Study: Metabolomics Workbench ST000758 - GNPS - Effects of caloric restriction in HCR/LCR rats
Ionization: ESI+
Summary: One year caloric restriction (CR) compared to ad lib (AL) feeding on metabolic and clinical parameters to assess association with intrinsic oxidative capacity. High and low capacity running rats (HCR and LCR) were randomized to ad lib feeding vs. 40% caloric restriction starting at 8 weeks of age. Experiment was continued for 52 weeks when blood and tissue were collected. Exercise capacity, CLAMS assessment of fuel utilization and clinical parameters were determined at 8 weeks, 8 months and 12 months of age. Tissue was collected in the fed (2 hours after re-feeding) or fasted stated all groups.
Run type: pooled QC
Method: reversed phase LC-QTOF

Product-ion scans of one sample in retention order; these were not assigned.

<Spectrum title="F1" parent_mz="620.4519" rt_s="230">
<mass_to_charge>147.118 161.132 229.197 230.249 230.264 259.245 367.337 369.351 370.358 500.310 518.318 537.252 555.260 560.380 578.361 603.405 603.431 620.450</mass_to_charge>
<intensity>0.035 0.029 0.025 0.085 0.025 0.038 0.023 1.000 0.023 0.101 0.059 0.028 0.023 0.033 0.048 0.024 0.102 0.302</intensity>
</Spectrum>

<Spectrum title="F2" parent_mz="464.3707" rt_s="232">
<mass_to_charge>74.099 88.110 149.044 181.015 223.068 423.315 423.341 431.093 441.325 447.111 447.285 447.374</mass_to_charge>
<intensity>0.730 0.353 0.229 0.051 0.337 1.000 0.348 0.975 0.197 0.715 0.318 0.318</intensity>
</Spectrum>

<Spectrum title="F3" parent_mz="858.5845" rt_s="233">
<mass_to_charge>184.073 740.478 804.556 822.561 840.572 858.584</mass_to_charge>
<intensity>0.101 0.009 0.005 0.039 0.219 1.000</intensity>
</Spectrum>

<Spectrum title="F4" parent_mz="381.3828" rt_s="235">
<mass_to_charge>103.134 109.102 112.920 172.945 172.971 177.135 190.953 195.115 196.129 213.222 214.961 214.989 216.930 260.958 260.979 321.220 338.982 364.334</mass_to_charge>
<intensity>0.121 0.186 0.316 1.000 0.156 0.158 0.164 0.166 0.500 0.347 0.174 0.523 0.169 0.803 0.480 0.213 0.109 0.340</intensity>
</Spectrum>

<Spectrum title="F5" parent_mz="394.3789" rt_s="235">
<mass_to_charge>58.891 59.063 71.093 89.061 124.038 133.087 149.022 150.027 151.030 152.030 169.039 170.040 195.123 359.279 377.320</mass_to_charge>
<intensity>0.041 1.000 0.052 0.054 0.030 0.139 0.268 0.296 0.330 0.153 0.103 0.035 0.258 0.084 0.245</intensity>
</Spectrum>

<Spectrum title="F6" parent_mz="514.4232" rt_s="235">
<mass_to_charge>88.115 89.117 100.122 184.074 329.183 391.308 497.313 497.365</mass_to_charge>
<intensity>1.000 0.048 0.228 0.034 0.138 0.100 0.170 0.226</intensity>
</Spectrum>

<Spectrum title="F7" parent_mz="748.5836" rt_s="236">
<mass_to_charge>184.071 358.306 391.293 413.265 730.501 731.252</mass_to_charge>
<intensity>0.049 0.103 0.032 1.000 0.022 0.049</intensity>
</Spectrum>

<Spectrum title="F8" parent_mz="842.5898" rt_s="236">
<mass_to_charge>184.073 783.437 806.562 824.573 842.582</mass_to_charge>
<intensity>0.171 0.016 0.411 0.765 1.000</intensity>
</Spectrum>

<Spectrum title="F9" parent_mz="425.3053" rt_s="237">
<mass_to_charge>57.074 95.084 167.070 172.978 207.106 229.120 245.154 261.154 285.170 285.187 312.323 313.179 326.292 341.248 369.242 407.310 408.348 425.302</mass_to_charge>
<intensity>0.056 0.025 0.027 0.026 0.041 0.049 0.125 0.023 0.036 0.084 0.029 0.091 0.026 0.192 0.196 0.029 0.058 1.000</intensity>
</Spectrum>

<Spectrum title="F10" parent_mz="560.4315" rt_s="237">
<mass_to_charge>161.131 215.180 243.208 369.351 385.352 501.348 525.409 543.384 543.407 560.425</mass_to_charge>
<intensity>0.020 0.029 0.032 1.000 0.028 0.027 0.036 0.047 0.024 0.245</intensity>
</Spectrum>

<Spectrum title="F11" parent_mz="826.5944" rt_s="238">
<mass_to_charge>184.073 391.286 436.344 658.444 658.463 767.477 790.572 808.579 823.901 826.587</mass_to_charge>
<intensity>0.167 0.023 0.042 0.032 0.012 0.013 0.263 0.564 0.012 1.000</intensity>
</Spectrum>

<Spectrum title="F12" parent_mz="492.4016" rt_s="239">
<mass_to_charge>60.083 100.110 102.128 240.983 251.042 269.154 307.100 307.113 325.213 363.172 419.233 432.232 475.300 492.401</mass_to_charge>
<intensity>0.070 0.021 1.000 0.029 0.148 0.045 0.057 0.189 0.050 0.309 0.275 0.029 0.511 0.452</intensity>
</Spectrum>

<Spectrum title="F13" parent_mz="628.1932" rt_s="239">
<mass_to_charge>207.034 223.064 225.043 241.074 265.021 266.998 281.052 297.085 299.058 341.021 355.070 369.346 371.100 429.087 445.122 593.162 611.164 628.195</mass_to_charge>
<intensity>0.034 0.214 0.036 0.039 0.032 0.116 0.181 0.086 0.042 0.123 0.844 0.032 1.000 0.177 0.271 0.090 0.098 0.625</intensity>
</Spectrum>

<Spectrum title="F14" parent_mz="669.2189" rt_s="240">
<mass_to_charge>59.060 59.067 59.073 163.110 219.174 279.094 279.112 358.304 369.353 384.345 548.901 616.177 652.437 669.221</mass_to_charge>
<intensity>0.092 0.056 0.063 0.104 0.294 0.483 0.068 0.051 0.174 0.027 0.032 0.034 0.277 1.000</intensity>
</Spectrum>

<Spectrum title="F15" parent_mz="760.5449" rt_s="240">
<mass_to_charge>184.072 742.535 760.547</mass_to_charge>
<intensity>0.239 1.000 0.593</intensity>
</Spectrum>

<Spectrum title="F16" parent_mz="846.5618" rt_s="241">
<mass_to_charge>184.073 456.369 828.549 846.556</mass_to_charge>
<intensity>0.155 0.018 0.794 1.000</intensity>
</Spectrum>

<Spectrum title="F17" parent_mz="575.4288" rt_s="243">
<mass_to_charge>147.118 161.133 207.083 367.328 369.351 413.268 575.436</mass_to_charge>
<intensity>0.022 0.030 0.021 0.023 1.000 0.027 0.252</intensity>
</Spectrum>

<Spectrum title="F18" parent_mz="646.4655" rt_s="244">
<mass_to_charge>184.076 233.219 256.300 257.229 313.161 327.288 367.333 369.351 383.329 391.277 453.358 467.382 573.310 611.449 629.370 629.427 629.459 646.472</mass_to_charge>
<intensity>0.038 0.027 0.030 0.035 0.041 0.067 0.037 1.000 0.028 0.070 0.075 0.131 0.034 0.044 0.150 0.045 0.035 0.281</intensity>
</Spectrum>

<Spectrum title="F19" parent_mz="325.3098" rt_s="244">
<mass_to_charge>81.072 100.114 180.175 208.173 226.177 308.258 308.298</mass_to_charge>
<intensity>0.040 0.180 0.241 1.000 0.608 0.749 0.158</intensity>
</Spectrum>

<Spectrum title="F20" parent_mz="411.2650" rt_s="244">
<mass_to_charge>69.072 83.087 88.113 125.131 149.026 150.024 151.026 175.016 202.962 231.079 287.136 337.252 355.202 394.237 394.290 394.335 411.266</mass_to_charge>
<intensity>0.028 0.024 0.012 0.036 0.064 0.068 0.046 0.511 0.013 0.305 0.052 0.013 0.606 0.021 0.042 0.023 1.000</intensity>
</Spectrum>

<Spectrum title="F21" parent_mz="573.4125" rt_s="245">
<mass_to_charge>119.084 133.063 146.110 159.120 161.129 177.090 182.189 368.345 369.343 369.360 370.354 397.190 453.222 556.397</mass_to_charge>
<intensity>0.050 0.109 0.023 0.048 0.155 0.050 0.077 0.036 0.127 0.088 1.000 0.076 0.323 0.313</intensity>
</Spectrum>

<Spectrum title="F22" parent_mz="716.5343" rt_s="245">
<mass_to_charge>149.025 167.031 177.089 220.173 261.143 265.151 271.138 279.152 309.214 326.342 369.347 391.282 495.361 503.277 663.494 681.484 699.378 716.526</mass_to_charge>
<intensity>0.086 0.077 0.133 0.018 0.020 0.030 0.020 0.062 0.022 0.227 0.032 0.313 0.021 0.021 0.092 0.024 0.126 1.000</intensity>
</Spectrum>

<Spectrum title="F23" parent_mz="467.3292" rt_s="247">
<mass_to_charge>59.062 67.057 133.083 175.018 215.032 231.075 231.086 233.038 256.934 355.204 411.265 411.275 426.363</mass_to_charge>
<intensity>0.177 0.050 0.035 0.502 0.315 0.093 0.140 0.047 0.098 0.826 1.000 0.786 0.253</intensity>
</Spectrum>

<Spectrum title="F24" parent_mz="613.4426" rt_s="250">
<mass_to_charge>201.165 219.171 368.339 369.354 370.356 383.326 383.342 384.335 386.355 420.383 424.294 424.390 468.382 494.389 554.383 571.381 572.388 572.398</mass_to_charge>
<intensity>0.063 0.164 0.085 1.000 0.043 0.047 0.108 0.174 0.109 0.068 0.091 0.046 0.072 0.098 0.130 0.220 0.088 0.159</intensity>
</Spectrum>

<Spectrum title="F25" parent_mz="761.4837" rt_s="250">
<mass_to_charge>179.106 219.174 688.389 743.541 744.458 761.485</mass_to_charge>
<intensity>0.043 0.890 0.038 0.036 0.110 1.000</intensity>
</Spectrum>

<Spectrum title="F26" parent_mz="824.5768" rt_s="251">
<mass_to_charge>184.073 674.444 806.562 824.577</mass_to_charge>
<intensity>0.165 0.027 0.682 1.000</intensity>
</Spectrum>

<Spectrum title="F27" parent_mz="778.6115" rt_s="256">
<mass_to_charge>113.133 129.054 147.067 149.023 167.034 184.074 241.180 259.191 279.161 371.314 388.342 391.285 719.496 743.477 760.521 760.565 760.608</mass_to_charge>
<intensity>0.020 0.100 0.049 0.092 0.039 0.071 0.085 0.114 0.056 1.000 0.363 0.503 0.021 0.047 0.029 0.100 0.024</intensity>
</Spectrum>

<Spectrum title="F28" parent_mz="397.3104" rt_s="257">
<mass_to_charge>59.062 95.087 149.025 150.028 151.153 155.029 173.043 225.130 256.961 274.976 285.164 303.185 327.232 339.266 341.244 379.291 380.200 380.218</mass_to_charge>
<intensity>0.108 0.109 0.689 0.326 0.275 0.139 1.000 0.126 0.449 0.093 0.189 0.098 0.253 0.453 0.517 0.600 0.164 0.503</intensity>
</Spectrum>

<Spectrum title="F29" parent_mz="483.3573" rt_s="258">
<mass_to_charge>59.063 214.996 245.149 245.161 257.001 270.272 284.163 284.190 313.172 341.248 369.242 369.256 423.330 425.307 465.340 465.366 466.382 483.354</mass_to_charge>
<intensity>0.196 0.035 0.037 0.056 0.028 0.029 0.050 0.050 0.063 0.055 0.217 0.051 0.037 0.435 0.089 0.038 0.064 1.000</intensity>
</Spectrum>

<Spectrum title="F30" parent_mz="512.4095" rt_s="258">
<mass_to_charge>88.113 151.143 177.113 245.154 257.124 285.186 313.177 327.199 327.212 341.251 351.254 369.243 369.267 411.274 425.302 441.418 477.426 512.412</mass_to_charge>
<intensity>0.410 0.046 0.053 0.093 0.032 0.116 0.038 0.090 0.054 0.089 0.156 0.369 0.046 0.043 1.000 0.037 0.038 0.916</intensity>
</Spectrum>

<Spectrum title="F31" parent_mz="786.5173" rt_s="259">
<mass_to_charge>59.063 149.025 184.073 351.216 367.333 369.351 379.208 383.329 396.243 726.400 733.546 756.565 757.557 768.550 769.563</mass_to_charge>
<intensity>0.079 0.038 0.346 0.033 0.073 0.049 0.055 0.080 0.022 0.045 0.084 0.049 0.037 1.000 0.037</intensity>
</Spectrum>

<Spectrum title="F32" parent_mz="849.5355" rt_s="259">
<mass_to_charge>163.110 184.072 185.079 219.173 502.212 514.212 596.333 608.262 664.308 664.342 666.524 720.386 756.547 788.538 790.509 804.565 814.523 831.574</mass_to_charge>
<intensity>0.055 0.225 0.053 0.063 0.049 0.049 0.053 0.363 0.046 0.085 0.050 0.128 0.033 0.041 0.034 0.147 0.034 1.000</intensity>
</Spectrum>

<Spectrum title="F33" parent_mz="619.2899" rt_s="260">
<mass_to_charge>117.011 305.087 317.181 361.156 369.348 370.358 383.337 384.351 392.290 407.116 478.316 479.315 533.216 563.212 563.246 589.278 602.434 619.294</mass_to_charge>
<intensity>0.019 0.007 0.010 0.008 0.025 0.042 0.005 0.012 0.005 0.009 0.007 0.005 0.019 0.009 0.035 0.138 0.018 1.000</intensity>
</Spectrum>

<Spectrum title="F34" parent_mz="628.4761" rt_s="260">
<mass_to_charge>133.064 177.091 223.063 266.999 281.056 355.071 355.209 369.352 371.104 383.331 415.233 439.343 445.117 453.369 467.371 569.357 611.428 628.473</mass_to_charge>
<intensity>0.024 0.265 0.027 0.029 0.026 0.086 0.065 0.073 0.081 0.023 0.062 0.042 0.024 0.036 0.043 0.220 0.120 1.000</intensity>
</Spectrum>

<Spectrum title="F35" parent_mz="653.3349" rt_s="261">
<mass_to_charge>59.062 189.029 241.064 245.094 323.189 353.192 369.194 369.356 383.199 391.101 391.121 401.209 417.159 447.167 494.375 636.433 636.476 653.337</mass_to_charge>
<intensity>0.015 0.007 0.012 0.026 0.009 0.035 0.008 0.006 0.031 0.033 0.013 0.017 0.011 0.124 0.007 0.012 0.012 1.000</intensity>
</Spectrum>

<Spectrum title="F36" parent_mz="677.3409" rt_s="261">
<mass_to_charge>59.063 369.352 616.174 617.177 617.385 677.349</mass_to_charge>
<intensity>0.094 0.031 0.046 0.900 0.024 1.000</intensity>
</Spectrum>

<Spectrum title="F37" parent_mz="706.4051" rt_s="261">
<mass_to_charge>88.113 184.069 299.268 369.349 370.352 603.392 604.352 635.466 644.376 644.396 646.367 646.423 653.469 653.494 671.503 688.474 688.514 706.395</mass_to_charge>
<intensity>0.291 0.082 0.134 0.160 0.166 0.063 0.184 0.087 0.131 0.073 0.088 0.110 0.088 0.184 0.149 0.181 0.136 1.000</intensity>
</Spectrum>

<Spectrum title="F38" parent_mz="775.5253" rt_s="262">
<mass_to_charge>184.074 185.076 756.551 757.555</mass_to_charge>
<intensity>0.221 0.052 0.030 1.000</intensity>
</Spectrum>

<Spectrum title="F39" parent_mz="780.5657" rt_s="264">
<mass_to_charge>184.073 383.330 573.487 579.491 597.505 721.497 745.524 762.539 780.565</mass_to_charge>
<intensity>0.047 0.007 0.007 0.014 0.147 0.132 0.005 0.024 1.000</intensity>
</Spectrum>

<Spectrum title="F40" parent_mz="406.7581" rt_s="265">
<mass_to_charge>162.946 163.018 295.196 317.179 335.190 353.204 397.755 406.762</mass_to_charge>
<intensity>0.023 0.047 0.087 1.000 0.333 0.048 0.199 0.299</intensity>
</Spectrum>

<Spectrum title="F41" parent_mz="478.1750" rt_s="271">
<mass_to_charge>73.048 88.113 207.033 221.083 223.063 225.045 265.019 266.999 268.978 281.051 285.010 297.082 299.061 338.342 355.070 371.101 461.147 478.177</mass_to_charge>
<intensity>0.039 0.626 0.135 0.187 0.228 0.055 0.043 0.203 0.032 0.591 0.041 0.311 0.091 0.038 0.639 1.000 0.034 0.245</intensity>
</Spectrum>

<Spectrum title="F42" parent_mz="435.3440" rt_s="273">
<mass_to_charge>161.134 181.083 181.123 207.136 277.188 281.165 295.195 305.218 309.206 319.226 323.219 337.241 365.261 379.279 417.330 417.393 418.155 435.343</mass_to_charge>
<intensity>0.071 0.038 0.038 0.096 0.047 0.071 0.078 0.037 0.099 0.050 0.132 0.077 0.060 0.096 0.165 0.154 0.043 1.000</intensity>
</Spectrum>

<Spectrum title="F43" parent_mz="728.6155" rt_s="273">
<mass_to_charge>113.133 149.024 167.034 261.150 279.160 391.285</mass_to_charge>
<intensity>0.031 0.333 0.097 0.045 0.115 1.000</intensity>
</Spectrum>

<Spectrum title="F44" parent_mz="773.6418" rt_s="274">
<mass_to_charge>184.074 185.078 376.287 394.297 436.309 436.405 454.315 755.528 773.639</mass_to_charge>
<intensity>0.458 0.064 0.072 0.033 1.000 0.034 0.039 0.023 0.470</intensity>
</Spectrum>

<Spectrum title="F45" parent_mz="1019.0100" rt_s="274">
<mass_to_charge>343.347 344.350 680.682 681.683 1019.018</mass_to_charge>
<intensity>0.045 1.000 0.021 0.934 0.186</intensity>
</Spectrum>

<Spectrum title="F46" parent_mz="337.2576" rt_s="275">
<mass_to_charge>59.075 98.981 216.947 279.092 337.257</mass_to_charge>
<intensity>0.053 0.069 0.076 0.202 1.000</intensity>
</Spectrum>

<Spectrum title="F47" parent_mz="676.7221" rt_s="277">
<mass_to_charge>303.305 304.308 321.316 322.318 338.342 339.346</mass_to_charge>
<intensity>0.055 0.051 0.117 0.115 1.000 0.978</intensity>
</Spectrum>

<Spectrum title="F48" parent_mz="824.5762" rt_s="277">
<mass_to_charge>184.074 806.567 824.577</mass_to_charge>
<intensity>0.199 1.000 0.567</intensity>
</Spectrum>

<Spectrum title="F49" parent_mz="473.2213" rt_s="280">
<mass_to_charge>147.019 147.116 165.029 210.991 229.001 249.066 305.034 305.130 361.095 361.192 417.158 417.253 473.219</mass_to_charge>
<intensity>0.129 0.046 0.057 0.044 0.053 0.032 0.059 0.059 0.138 0.134 1.000 0.083 0.342</intensity>
</Spectrum>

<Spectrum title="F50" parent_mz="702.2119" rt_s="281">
<mass_to_charge>223.069 267.000 281.051 285.012 297.085 341.014 355.072 359.035 371.101 429.086 429.100 445.112 643.289 644.249 644.284 644.303 651.133 702.212</mass_to_charge>
<intensity>0.107 0.086 0.261 0.113 0.098 0.448 0.657 0.082 0.664 0.219 0.392 0.278 0.503 0.073 0.493 0.394 0.098 1.000</intensity>
</Spectrum>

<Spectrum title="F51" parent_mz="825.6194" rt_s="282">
<mass_to_charge>184.072 185.075 807.570</mass_to_charge>
<intensity>0.222 0.035 1.000</intensity>
</Spectrum>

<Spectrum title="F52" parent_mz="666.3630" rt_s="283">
<mass_to_charge>279.122 335.176 453.122 509.185 531.411 565.248 606.439 613.477 621.306 631.479 643.295 666.364</mass_to_charge>
<intensity>0.018 0.030 0.026 0.104 0.018 0.065 0.016 0.051 0.648 0.036 0.032 1.000</intensity>
</Spectrum>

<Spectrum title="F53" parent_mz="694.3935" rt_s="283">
<mass_to_charge>74.097 369.354 509.187 565.242 579.534 621.307 632.390 641.501 677.432 677.511 694.395</mass_to_charge>
<intensity>0.096 0.007 0.005 0.009 0.148 0.130 0.007 0.011 0.006 0.012 1.000</intensity>
</Spectrum>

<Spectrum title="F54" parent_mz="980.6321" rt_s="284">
<mass_to_charge>565.241 621.306 621.332 638.335 639.336 643.292 661.279 945.603 945.664 950.430 950.938 951.450 959.956 960.426 980.620</mass_to_charge>
<intensity>0.021 0.194 0.061 0.039 0.036 1.000 0.025 0.023 0.034 0.806 0.272 0.078 0.025 0.027 0.520</intensity>
</Spectrum>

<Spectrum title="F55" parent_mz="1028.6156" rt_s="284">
<mass_to_charge>391.283 509.184 565.245 621.309 638.334 1028.611</mass_to_charge>
<intensity>0.021 0.046 0.084 1.000 0.350 0.117</intensity>
</Spectrum>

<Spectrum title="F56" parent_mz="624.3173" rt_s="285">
<mass_to_charge>223.051 224.053 272.208 279.113 280.118 281.118 336.181 337.184 338.187 369.351 455.126 456.128 510.188 511.194 512.193 567.254 568.256 624.318</mass_to_charge>
<intensity>0.021 0.018 0.013 0.016 0.025 0.019 0.018 0.016 0.017 0.034 0.039 0.031 0.024 0.107 0.184 0.045 0.136 1.000</intensity>
</Spectrum>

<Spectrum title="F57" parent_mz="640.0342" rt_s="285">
<mass_to_charge>223.052 224.055 272.209 279.115 280.118 335.177 336.180 337.183 453.122 454.125 455.128 509.184 510.188 511.191 566.250 567.253 622.312 623.314</mass_to_charge>
<intensity>0.049 0.036 0.035 0.043 0.047 0.037 0.058 0.040 0.031 0.082 0.074 0.061 0.252 0.291 0.150 0.281 0.330 1.000</intensity>
</Spectrum>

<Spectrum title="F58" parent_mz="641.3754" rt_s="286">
<mass_to_charge>336.179 455.127 456.130 510.187 511.191 512.194 567.252 568.256 623.314 624.318</mass_to_charge>
<intensity>0.023 0.039 0.034 0.031 0.127 0.180 0.060 0.175 0.049 1.000</intensity>
</Spectrum>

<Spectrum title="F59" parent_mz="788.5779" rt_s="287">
<mass_to_charge>184.073 770.567 788.577</mass_to_charge>
<intensity>0.210 1.000 0.600</intensity>
</Spectrum>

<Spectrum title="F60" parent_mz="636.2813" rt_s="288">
<mass_to_charge>279.110 337.151 337.163 367.337 369.347 383.326 385.352 453.112 509.166 509.187 533.221 565.249 565.288 619.294 619.455 621.306 622.309 627.470</mass_to_charge>
<intensity>0.026 0.066 0.028 0.039 0.103 0.118 0.070 0.044 0.035 0.121 0.035 0.113 0.024 1.000 0.064 0.762 0.038 0.032</intensity>
</Spectrum>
